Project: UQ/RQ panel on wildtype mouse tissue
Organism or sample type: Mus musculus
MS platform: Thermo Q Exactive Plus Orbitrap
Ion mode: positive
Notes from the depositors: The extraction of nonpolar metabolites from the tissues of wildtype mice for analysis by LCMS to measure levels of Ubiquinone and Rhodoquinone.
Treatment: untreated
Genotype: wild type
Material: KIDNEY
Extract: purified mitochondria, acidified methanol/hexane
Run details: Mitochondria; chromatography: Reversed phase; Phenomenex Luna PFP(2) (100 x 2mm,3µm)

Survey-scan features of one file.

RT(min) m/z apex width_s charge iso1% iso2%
4.51 607.500 2.8e5 2 - - -
4.51 865.571 2.6e5 4 1 53 65
4.51 861.603 2.3e5 5 - - -
4.51 799.653 2.1e5 7 - - -
4.51 853.595 2.1e5 4 - - -
4.52 658.541 2.2e7 3 1 48 -
4.52 684.555 4.6e6 3 1 52 -
4.52 613.480 4.0e6 4 1 44 16
4.52 608.524 1.7e6 4 1 41 -
4.52 600.508 1.3e6 3 1 50 17
4.52 625.517 1.0e6 5 1 41 -
4.52 972.736 5.9e5 5 1 63 -
4.52 758.569 5.1e5 6 - - -
4.52 749.519 4.8e5 6 1 61 -
4.52 715.516 4.6e5 3 - - -
4.52 717.423 4.2e5 3 1 42 -
4.52 727.569 3.7e5 2 1 66 -
4.52 809.573 3.5e5 3 - - -
4.52 783.559 3.4e5 2 - - -
4.52 813.634 2.8e5 5 - - -
4.52 650.524 2.8e5 3 - - -
4.52 744.571 2.7e5 4 - - -
4.52 790.539 2.6e5 7 - - -
4.52 711.576 2.3e5 6 - - -
4.52 741.578 2.3e5 3 - - -
4.53 663.496 4.9e7 3 1 46 -
4.53 641.514 1.9e7 2 1 44 -
4.53 617.515 1.3e7 2 1 41 10
4.53 639.497 1.2e7 6 1 43 -
4.53 689.510 7.7e6 3 1 49 -
4.53 634.541 6.0e6 4 1 43 -
4.53 679.461 3.4e6 3 1 52 22
4.53 623.504 3.0e6 3 1 44 -
4.53 667.528 2.8e6 3 1 48 -
4.53 760.585 2.0e6 6 1 54 -
4.53 786.598 1.9e6 7 1 60 -
4.53 835.589 1.7e6 4 1 63 27
4.53 788.506 1.4e6 7 1 55 -
4.53 738.504 9.6e5 6 - - -
4.53 655.465 8.9e5 6 1 40 -
4.53 781.578 8.7e5 3 - - -
4.53 985.867 6.2e5 3 - - -
4.53 785.663 4.9e5 4 - - -
4.53 766.655 4.4e5 2 1 41 -
4.53 800.666 3.8e5 6 1 68 -
4.53 788.638 2.9e5 6 - - -
4.53 796.672 2.9e5 4 - - -
4.53 663.260 2.9e5 4 - - -
4.53 802.687 2.9e5 3 - - -
4.53 663.732 2.8e5 2 - - -
4.53 815.661 2.7e5 5 - - -
4.53 826.689 2.6e5 6 - - -
4.53 990.737 2.6e5 4 1 52 40
4.53 754.555 2.4e5 4 2 93 -
4.53 939.744 2.2e5 2 1 61 -
4.53 957.737 2.0e5 7 - - -
4.53 836.088 2.0e5 2 - - -
4.53 837.088 1.9e5 2 - - -
4.54 643.528 2.6e6 5 - - -
4.54 974.749 7.0e5 5 1 58 -
4.54 762.608 3.9e5 7 - - -
4.54 904.565 2.4e5 2 - - -
4.54 630.623 2.1e5 4 - - -
4.54 857.655 2.0e5 8 - - -
4.55 607.392 1.1e6 3 - - -
4.55 629.372 7.3e5 3 - - -
4.55 967.722 4.3e5 3 1 70 33
4.55 942.712 3.3e5 2 1 57 -
4.55 767.539 2.4e5 3 - - -
4.56 832.665 7.3e6 3 1 54 -
4.56 691.523 6.6e6 3 1 46 -
4.56 806.653 1.3e6 6 - - -
4.56 811.682 1.1e6 4 - - -
4.56 830.717 9.7e5 2 - - -
4.56 996.731 9.6e5 3 1 54 18
4.56 994.718 8.0e5 3 1 58 -
4.56 764.521 6.9e5 7 1 59 -
4.56 822.647 5.9e5 4 - - -
4.56 807.672 5.6e5 5 - - -
4.56 848.649 5.3e5 6 - - -
4.56 707.498 4.8e5 4 - - -
4.56 817.464 3.8e5 4 1 53 -
4.56 763.522 3.3e5 7 - - -
4.56 818.645 2.6e5 6 - - -
4.56 869.703 2.6e5 4 1 54 65
4.56 668.652 2.4e5 3 1 34 -
4.56 757.624 2.0e5 5 - - -
4.57 644.530 9.9e5 4 1 41 14
4.57 669.546 7.5e5 5 1 49 -
4.57 717.534 4.9e5 3 - - -
4.57 897.755 2.6e5 14 - - -
4.57 774.598 2.6e5 5 - - -
4.57 775.583 2.4e5 8 - - -
4.57 895.742 2.1e5 5 1 65 -
4.57 665.509 9.4e6 6 1 44 -
4.57 660.554 3.8e6 7 1 47 -
4.57 705.527 1.5e6 5 1 45 -
4.57 794.639 6.1e5 2 - - -
4.57 700.575 5.2e5 7 - - -
4.57 682.484 3.6e5 2 - - -
